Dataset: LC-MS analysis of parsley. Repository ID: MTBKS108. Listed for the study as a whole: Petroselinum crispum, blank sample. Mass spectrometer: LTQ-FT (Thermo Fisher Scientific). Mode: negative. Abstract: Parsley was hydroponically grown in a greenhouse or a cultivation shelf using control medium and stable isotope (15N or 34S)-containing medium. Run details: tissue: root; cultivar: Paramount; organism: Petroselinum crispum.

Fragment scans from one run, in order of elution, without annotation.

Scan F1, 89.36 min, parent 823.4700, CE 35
269.1908,"100"  691.4813,"54"  563.2116,"51"  585.4041,"24"  805.5978,"22"  567.3084,"15"  545.0885,"15"  496.3589,"13"  397.2647,"13"  692.5109,"8"  415.2316,"7"  293.0325,"7"  806.6514,"7"  543.5510,"7"  673.5099,"6"  786.7639,"6"  787.8662,"6"  323.2515,"6"

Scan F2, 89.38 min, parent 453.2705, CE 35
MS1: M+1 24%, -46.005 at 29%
407.3134,"100"  175.0238,"13"  417.1360,"7"  399.0502,"4"  435.2338,"4"

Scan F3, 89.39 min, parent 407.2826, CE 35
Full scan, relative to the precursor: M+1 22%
389.3676,"100"  343.3578,"6"

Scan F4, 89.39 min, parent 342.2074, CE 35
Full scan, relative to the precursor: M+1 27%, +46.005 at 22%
298.2525,"100"  324.2424,"18"  297.0162,"4"

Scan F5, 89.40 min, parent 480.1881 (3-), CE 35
255.3466,"100"  433.4927,"30"  462.8392,"30"  461.4992,"27"  434.2888,"24"  435.3232,"22"  417.2700,"21"  281.2715,"11"  299.2011,"11"  443.3965,"10"  344.1625,"8"  421.5291,"8"  311.3339,"8"  215.1673,"8"  193.1641,"7"  423.0020,"6"  297.1992,"6"  399.2331,"6"

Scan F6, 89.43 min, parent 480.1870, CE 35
255.3199,"100"  462.2674,"45"  461.4659,"44"  417.1369,"42"  436.3483,"23"  433.5220,"21"  463.4728,"15"  399.2199,"14"  458.3842,"14"  362.1570,"14"  434.3655,"13"  335.1829,"13"  358.0287,"13"  419.6989,"11"  435.3375,"11"  384.3531,"10"  361.2830,"9"  430.1374,"9"

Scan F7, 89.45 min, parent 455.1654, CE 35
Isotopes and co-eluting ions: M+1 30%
409.3675,"100"  408.4789,"98"  174.9463,"83"  417.2601,"52"  399.0887,"38"  355.2988,"35"  299.2967,"29"  437.3276,"23"  325.2006,"13"  339.2242,"12"  407.2707,"11"  177.0436,"10"  313.3545,"10"  436.1573,"9"  373.3268,"8"  301.2558,"8"  163.0634,"7"  411.3463,"6"

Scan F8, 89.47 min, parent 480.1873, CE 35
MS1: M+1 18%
255.3137,"100"  462.4681,"33"  461.4915,"33"  399.1200,"28"  435.8303,"19"  417.2828,"16"  436.8486,"16"  463.4405,"14"  169.1934,"12"  357.2371,"12"  394.1510,"12"  448.2106,"11"  281.2239,"11"  175.0355,"8"  429.3953,"7"  445.3097,"6"  313.2736,"6"  369.2865,"6"

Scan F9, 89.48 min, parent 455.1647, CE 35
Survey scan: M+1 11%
174.9607,"100"  408.3073,"85"  409.3902,"71"  417.1651,"50"  399.2333,"38"  355.3598,"28"  299.2270,"19"  339.1991,"15"  313.2957,"13"  357.2827,"13"  407.4218,"13"  419.1388,"12"  325.3260,"11"  301.2894,"9"  418.1579,"8"  176.1170,"7"  373.2569,"7"  437.2329,"7"

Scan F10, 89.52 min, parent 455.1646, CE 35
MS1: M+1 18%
175.0185,"100"  408.3179,"99"  409.3338,"68"  399.1561,"52"  417.2747,"48"  355.2863,"30"  299.2756,"21"  339.2057,"17"  325.2744,"12"  419.2606,"11"  357.2126,"11"  437.0617,"10"  369.1698,"10"  301.2465,"10"  356.3831,"8"  401.3188,"7"  400.2874,"6"  163.0357,"5"

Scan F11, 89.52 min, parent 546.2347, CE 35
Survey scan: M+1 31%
417.3041,"100"  175.0206,"57"  339.2052,"41"  295.0142,"38"  529.8490,"35"  357.2120,"33"  399.2901,"31"  528.2286,"27"  237.2983,"26"  329.3496,"23"  519.2020,"22"  301.1821,"19"  325.3779,"18"  160.9699,"17"  468.8450,"14"  482.1578,"14"  299.3457,"14"  358.3563,"14"

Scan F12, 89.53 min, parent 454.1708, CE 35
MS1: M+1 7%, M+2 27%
407.3880,"100"  174.9364,"60"  408.3888,"58"  400.2188,"23"  417.4586,"22"  418.2066,"21"  176.1084,"17"  356.3007,"15"  399.2375,"11"  435.2026,"11"  355.2958,"9"  436.2741,"5"  357.7317,"5"  314.3316,"5"  300.2986,"5"  340.1758,"4"  374.2548,"4"

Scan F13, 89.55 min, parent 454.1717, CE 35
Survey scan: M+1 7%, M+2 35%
407.3878,"100"  174.9626,"64"  408.3614,"57"  417.1097,"29"  418.2041,"23"  399.0925,"20"  400.2449,"14"  176.1344,"12"  299.1938,"9"  300.2375,"9"  356.3489,"8"  435.1010,"8"  340.1683,"7"  355.3416,"7"  357.4230,"5"  339.1162,"5"  313.3504,"5"  373.2022,"4"

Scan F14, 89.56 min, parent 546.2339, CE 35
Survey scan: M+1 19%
417.1607,"100"  175.0260,"62"  528.2327,"37"  399.2120,"37"  355.3340,"34"  471.3792,"23"  339.1801,"18"  483.5031,"16"  231.2087,"15"  299.2657,"12"  509.9332,"11"  466.4848,"11"  501.6943,"11"  453.2296,"9"  359.4201,"7"  362.0996,"7"  381.0535,"7"  373.2810,"7"

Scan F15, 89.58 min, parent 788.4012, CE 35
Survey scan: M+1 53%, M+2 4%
417.1910,"100"  742.5826,"59"  458.1940,"57"  457.1591,"39"  744.1791,"39"  456.2994,"39"  749.9363,"30"  751.8204,"29"  770.4938,"29"  399.2787,"28"  299.2918,"26"  370.1528,"26"  325.4023,"19"  311.2675,"18"  710.8137,"18"  455.3940,"17"  339.2075,"17"  442.8713,"15"

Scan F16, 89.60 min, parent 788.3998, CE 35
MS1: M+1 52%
458.4172,"100"  457.0574,"97"  742.5023,"79"  456.3787,"79"  370.2963,"67"  399.2653,"52"  417.3223,"44"  750.7618,"43"  339.1758,"29"  770.0944,"22"  666.4578,"21"  743.5722,"20"  299.1755,"20"  509.0170,"19"  710.6514,"19"  614.3195,"18"  725.3024,"16"  771.4396,"15"

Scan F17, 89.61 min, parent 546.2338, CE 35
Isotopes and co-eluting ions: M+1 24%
417.2040,"100"  399.1018,"45"  175.0794,"26"  514.3199,"19"  357.2236,"15"  372.9462,"12"  500.2859,"12"  508.2672,"11"  431.8228,"10"  325.3250,"8"  527.6439,"8"  528.6141,"8"  397.0361,"8"  341.1903,"7"  481.8723,"7"  285.3384,"7"  502.3628,"7"  313.3216,"6"

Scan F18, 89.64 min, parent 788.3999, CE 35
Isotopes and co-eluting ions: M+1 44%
339.1577,"100"  456.2295,"100"  399.2629,"99"  370.3190,"93"  417.3147,"75"  742.5876,"57"  458.3380,"56"  457.3044,"53"  664.3117,"34"  355.3830,"30"  752.4077,"28"  766.9659,"25"  733.9542,"24"  301.0750,"23"  770.3557,"22"  765.1837,"22"  455.4402,"21"  770.9814,"17"

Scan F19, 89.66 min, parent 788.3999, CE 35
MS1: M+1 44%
458.0751,"100"  459.2738,"66"  400.0032,"64"  417.0519,"46"  774.8090,"46"  745.3351,"38"  357.1841,"37"  721.6487,"35"  475.3998,"32"  374.4357,"30"  297.7678,"29"  743.4899,"28"  339.6831,"28"  519.5448,"22"  595.2429,"21"  626.2806,"21"  399.0582,"21"  603.5549,"21"

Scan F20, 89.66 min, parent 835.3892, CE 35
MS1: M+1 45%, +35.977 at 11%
791.5286,"100"  817.3475,"65"  775.9633,"64"  672.4072,"60"  772.7527,"59"  805.6794,"44"  705.7820,"44"  788.6057,"44"  539.5836,"44"  691.0759,"39"  807.5206,"35"  659.4903,"34"  566.6878,"30"  409.0544,"29"  702.5643,"27"  724.4594,"26"  700.5979,"24"  665.1356,"23"

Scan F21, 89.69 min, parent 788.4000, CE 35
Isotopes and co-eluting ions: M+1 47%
771.7761,"100"  458.3143,"91"  459.4096,"76"  752.2125,"72"  416.9526,"68"  760.9477,"60"  339.2336,"52"  655.3720,"47"  422.3158,"46"  370.4264,"42"  750.8979,"35"  399.0542,"31"  435.9431,"27"  456.1467,"25"  743.4949,"25"  615.3246,"24"  745.3786,"20"  547.4460,"19"

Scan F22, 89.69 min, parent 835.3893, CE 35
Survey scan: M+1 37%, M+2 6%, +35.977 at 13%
636.4024,"100"  780.9557,"99"  773.4915,"76"  746.4407,"68"  659.6224,"58"  791.6987,"51"  817.6971,"46"  608.4146,"42"  743.5309,"38"  788.6248,"38"  749.9798,"35"  669.8596,"33"  602.9612,"31"  690.0069,"29"  786.5679,"26"  655.2242,"25"  671.3750,"23"  774.4636,"23"

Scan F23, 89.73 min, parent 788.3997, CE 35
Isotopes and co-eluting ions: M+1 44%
339.3470,"100"  300.2312,"86"  418.2242,"85"  458.2894,"62"  488.8447,"47"  753.5860,"43"  312.3357,"42"  400.3877,"37"  643.1532,"37"  766.6569,"36"  750.1863,"35"  745.4366,"34"  497.4584,"32"  417.0692,"32"  463.3647,"31"  328.2960,"29"  370.2308,"29"  744.0475,"29"

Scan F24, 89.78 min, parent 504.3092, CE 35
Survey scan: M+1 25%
307.3749,"100"

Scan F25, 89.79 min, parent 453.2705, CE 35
407.3388,"100"  174.9577,"43"  417.1441,"31"  399.2599,"20"  299.2024,"10"  339.1162,"8"  313.2596,"6"  357.1407,"6"  435.0101,"4"  325.2574,"3"

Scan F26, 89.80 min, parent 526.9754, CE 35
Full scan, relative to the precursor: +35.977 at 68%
443.1650,"100"  463.1626,"78"  509.4803,"33"  482.6879,"11"  470.4365,"11"  508.7178,"10"  510.4015,"9"  427.7778,"8"  436.1744,"8"  496.3072,"7"  299.1673,"7"  495.1510,"6"  481.6857,"6"  361.2655,"6"  318.1166,"6"  324.2858,"6"  491.2921,"5"  362.0853,"5"

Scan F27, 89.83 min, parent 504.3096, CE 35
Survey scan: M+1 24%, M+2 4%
307.3297,"100"

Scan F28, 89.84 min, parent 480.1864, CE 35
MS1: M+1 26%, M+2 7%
433.4303,"100"  435.5017,"46"  421.1621,"40"  395.1610,"36"  434.4685,"36"  399.1735,"34"  463.4934,"33"  326.3186,"24"  169.0574,"23"  417.2602,"20"  348.3866,"20"  261.1728,"18"  444.2592,"18"  351.7311,"16"  226.9048,"16"  271.1985,"15"  337.0461,"15"  478.3601,"15"

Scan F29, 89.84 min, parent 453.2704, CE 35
407.3478,"100"  175.0124,"28"  417.1985,"18"  399.2313,"12"  355.3453,"6"  299.1683,"6"  339.2137,"6"  325.2756,"4"  435.1677,"4"

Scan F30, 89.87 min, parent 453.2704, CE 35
407.3489,"100"  175.0155,"19"  417.2549,"11"  399.2386,"9"  355.2791,"6"  435.1993,"5"  299.2466,"4"  339.2320,"4"

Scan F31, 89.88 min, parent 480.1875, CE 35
255.2410,"100"  433.4879,"31"  463.5163,"28"  434.2177,"26"  417.2448,"26"  462.3142,"17"  368.4193,"16"  449.2437,"14"  445.3554,"11"  399.4539,"11"  435.1202,"10"  233.2818,"7"  225.2065,"7"  351.2128,"7"  367.3446,"7"  387.2073,"6"  330.2072,"6"  196.9357,"5"

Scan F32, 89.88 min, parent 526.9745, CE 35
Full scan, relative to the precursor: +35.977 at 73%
463.0663,"100"  443.0887,"98"  509.0651,"44"  480.3117,"14"  482.9722,"11"  510.3885,"7"  324.1207,"6"  491.4033,"6"  392.1910,"5"  351.3228,"5"  481.7479,"4"  419.3579,"4"  488.3563,"3"

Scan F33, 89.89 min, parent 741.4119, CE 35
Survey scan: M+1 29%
695.2250,"100"  723.0887,"50"  723.8524,"41"  279.2425,"37"  697.7332,"32"  513.2641,"30"  679.5051,"30"  457.4950,"30"  696.9861,"26"  719.7355,"20"  500.1723,"20"  579.2114,"17"  612.5765,"15"  488.7510,"15"  731.1290,"14"  625.8781,"14"  461.3234,"14"  411.2399,"13"

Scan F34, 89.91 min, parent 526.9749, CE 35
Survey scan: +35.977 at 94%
443.0764,"100"  463.1714,"48"  509.2645,"35"  483.1487,"10"  508.3748,"7"  427.7950,"6"  481.2711,"6"  505.3000,"5"  480.3730,"5"  510.5795,"3"  374.8563,"3"

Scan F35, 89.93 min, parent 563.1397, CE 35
269.1846,"100"  431.2348,"21"  443.3290,"7"  255.3071,"6"  519.2059,"4"

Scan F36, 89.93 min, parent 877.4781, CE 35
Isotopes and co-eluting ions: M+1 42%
831.3707,"100"  830.6505,"82"  813.0640,"54"  832.7697,"45"  545.3795,"24"  454.5007,"18"  833.6594,"17"  613.5682,"16"  862.3599,"16"  870.5045,"16"  859.8586,"16"  267.1201,"15"  815.6965,"15"  721.7455,"15"  839.3573,"15"  542.4244,"14"  819.8990,"11"  689.3950,"11"

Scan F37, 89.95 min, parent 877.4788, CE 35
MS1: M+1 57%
858.8410,"100"  632.6635,"94"  813.1839,"91"  670.2224,"83"  831.5337,"79"  789.3285,"62"  769.0258,"52"  528.3016,"46"  757.3879,"41"  547.4712,"37"  797.6937,"32"  673.7193,"31"  663.3737,"29"  739.6572,"27"  421.2440,"23"  572.5327,"22"  639.3324,"20"  697.4722,"20"

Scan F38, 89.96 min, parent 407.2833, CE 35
389.3863,"100"  343.2892,"6"

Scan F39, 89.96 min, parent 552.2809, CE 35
456.3501,"100"  180.1200,"80"  507.0086,"73"  507.7073,"49"  494.2995,"37"  492.5850,"34"  534.7941,"32"  400.3096,"29"  516.0236,"23"  441.3752,"23"  370.0763,"22"  506.0582,"21"  533.5062,"19"  420.4103,"18"  338.2369,"17"  221.8472,"16"  462.1857,"14"  452.0583,"13"

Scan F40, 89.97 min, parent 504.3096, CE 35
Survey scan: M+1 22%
307.2939,"100"  308.3353,"62"  459.4943,"4"

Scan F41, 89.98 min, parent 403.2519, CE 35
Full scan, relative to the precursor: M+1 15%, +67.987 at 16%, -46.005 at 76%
385.2020,"100"  357.1137,"62"  387.3170,"43"  339.3925,"31"  359.2344,"17"  201.0301,"6"  291.3370,"5"  148.8452,"5"  358.3028,"5"  317.1552,"4"

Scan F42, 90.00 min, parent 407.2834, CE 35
389.4124,"100"  343.3795,"6"

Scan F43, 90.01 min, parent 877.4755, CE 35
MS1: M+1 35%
831.2347,"100"  813.2241,"85"  543.0414,"56"  860.2319,"53"  504.3513,"49"  830.5212,"48"  562.9082,"47"  419.6683,"35"  833.0646,"34"  779.6085,"34"  793.0206,"34"  647.5742,"31"  813.9691,"31"  715.3729,"29"  840.9739,"28"  420.2733,"26"  858.9008,"25"  816.5348,"21"

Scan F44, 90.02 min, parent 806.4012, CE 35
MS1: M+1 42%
759.4718,"100"  762.5540,"53"  760.4916,"33"  728.6131,"21"  788.0008,"13"  788.7116,"11"  700.6441,"11"  607.9191,"9"  770.4668,"9"  636.1932,"7"  744.7350,"7"  574.7567,"6"  590.3476,"6"  734.0491,"5"  449.4910,"5"  641.4572,"5"  682.5294,"5"  419.0648,"5"

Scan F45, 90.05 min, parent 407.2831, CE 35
389.3320,"100"  343.3961,"7"

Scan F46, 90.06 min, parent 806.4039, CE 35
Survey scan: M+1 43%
759.5582,"100"  762.4012,"79"  788.3281,"57"  760.5681,"49"  728.5097,"21"  569.4118,"14"  572.1911,"11"  484.1787,"10"  476.3278,"10"  773.6379,"9"  499.3226,"9"  626.3384,"8"  566.7375,"8"  306.0772,"8"  611.7235,"7"  710.7115,"7"  744.2580,"6"  597.8474,"6"

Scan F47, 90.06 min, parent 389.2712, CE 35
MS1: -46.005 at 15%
371.3093,"100"  372.4002,"17"  373.3894,"11"

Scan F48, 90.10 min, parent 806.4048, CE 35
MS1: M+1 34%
759.5715,"100"  762.4059,"90"  760.4747,"34"  787.9170,"26"  728.6406,"24"  797.9534,"17"  517.4849,"16"  705.9713,"16"  675.8260,"12"  659.3420,"11"  710.4460,"11"  592.5102,"11"  788.9525,"7"  470.9011,"7"  758.6545,"7"  618.6397,"7"  504.3944,"6"  631.4561,"6"

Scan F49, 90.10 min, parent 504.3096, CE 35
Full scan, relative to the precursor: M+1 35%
307.3031,"100"  459.3368,"9"  487.3130,"7"  461.3723,"3"

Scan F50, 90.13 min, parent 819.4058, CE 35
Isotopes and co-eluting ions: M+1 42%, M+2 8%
665.3406,"100"  772.5643,"57"  775.6509,"50"  623.3550,"43"  475.4526,"39"  621.4216,"38"  683.5767,"37"  757.3855,"35"  577.3260,"33"  713.6967,"32"  531.1691,"26"  659.7653,"25"  800.8394,"21"  487.4707,"20"  701.3914,"20"  731.6485,"19"  685.6121,"18"  375.1095,"18"

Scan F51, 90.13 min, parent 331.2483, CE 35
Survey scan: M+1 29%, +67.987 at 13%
313.2649,"100"  285.0472,"54"  251.2145,"38"  287.0877,"21"  269.0839,"8"  295.2619,"5"  253.2714,"4"  288.1053,"3"  272.0350,"3"  314.3622,"3"

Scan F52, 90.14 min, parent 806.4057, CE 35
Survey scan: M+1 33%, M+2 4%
788.8638,"100"  761.4819,"77"  729.3091,"54"  763.2708,"44"  760.2933,"28"  789.8993,"22"  774.8318,"22"  745.6744,"20"  763.8850,"20"  719.4381,"20"  723.1120,"18"  660.5361,"17"  728.4254,"16"  738.8536,"16"  444.0533,"15"  693.3587,"15"  584.4473,"14"  505.2657,"13"

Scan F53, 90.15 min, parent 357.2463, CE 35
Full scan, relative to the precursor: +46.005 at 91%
339.3105,"100"  341.2968,"12"  313.2507,"7"  257.1653,"7"  299.3668,"7"  215.1765,"6"  285.2733,"6"  271.3371,"6"  297.1381,"4"  273.2064,"4"  201.1615,"4"  241.1623,"3"

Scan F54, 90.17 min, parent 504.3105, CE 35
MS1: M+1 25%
307.3061,"100"

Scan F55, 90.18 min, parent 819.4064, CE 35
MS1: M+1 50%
665.4070,"100"  621.3686,"62"  775.3676,"56"  801.3167,"50"  547.4074,"37"  577.3780,"36"  503.4930,"28"  349.1910,"26"  772.5504,"24"  757.7047,"24"  521.1628,"22"  759.3106,"21"  800.5273,"21"  517.4710,"20"  756.9163,"20"  475.4089,"18"  674.4548,"17"  773.4512,"17"

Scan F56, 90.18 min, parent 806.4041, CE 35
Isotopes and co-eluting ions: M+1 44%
760.4918,"100"  788.5125,"64"  789.5176,"49"  763.5269,"37"  729.4426,"30"  761.7545,"26"  573.2575,"19"  306.2242,"16"  765.3252,"16"  625.3155,"16"  738.8268,"15"  723.4460,"14"  762.7196,"13"  668.1509,"10"  745.3804,"10"  737.2498,"9"  754.6387,"8"  489.4736,"8"

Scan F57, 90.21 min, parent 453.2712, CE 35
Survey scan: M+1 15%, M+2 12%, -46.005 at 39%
407.3958,"100"  435.0776,"6"

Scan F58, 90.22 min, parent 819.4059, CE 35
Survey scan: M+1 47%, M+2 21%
665.4990,"100"  713.5342,"95"  775.5262,"88"  503.3770,"81"  579.4310,"67"  801.4360,"66"  603.5034,"54"  611.4156,"50"  623.3507,"50"  335.3972,"49"  505.4250,"48"  772.6216,"45"  547.4344,"40"  683.5801,"38"  555.4323,"33"  657.6215,"32"  577.3624,"30"  517.3165,"30"

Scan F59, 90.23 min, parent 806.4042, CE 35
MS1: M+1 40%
760.6541,"100"  789.0237,"86"  763.5198,"78"  729.4646,"63"  761.5580,"62"  762.4106,"53"  789.7713,"31"  653.3588,"19"  306.1552,"17"  307.0283,"17"  728.5628,"16"  628.2056,"14"  492.4991,"14"  680.6852,"14"  711.4005,"13"  686.6786,"13"  743.0078,"12"  661.8005,"12"

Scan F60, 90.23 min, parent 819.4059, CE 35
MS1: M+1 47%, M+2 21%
666.4131,"100"  776.3579,"89"  714.6331,"78"  548.4119,"75"  665.4024,"70"  579.0555,"69"  562.3420,"60"  775.1742,"53"  482.3047,"51"  518.4199,"47"  684.5303,"45"  622.3011,"40"  597.5497,"35"  804.5672,"31"  461.3903,"27"  415.4191,"27"  614.6061,"26"  374.4612,"25"
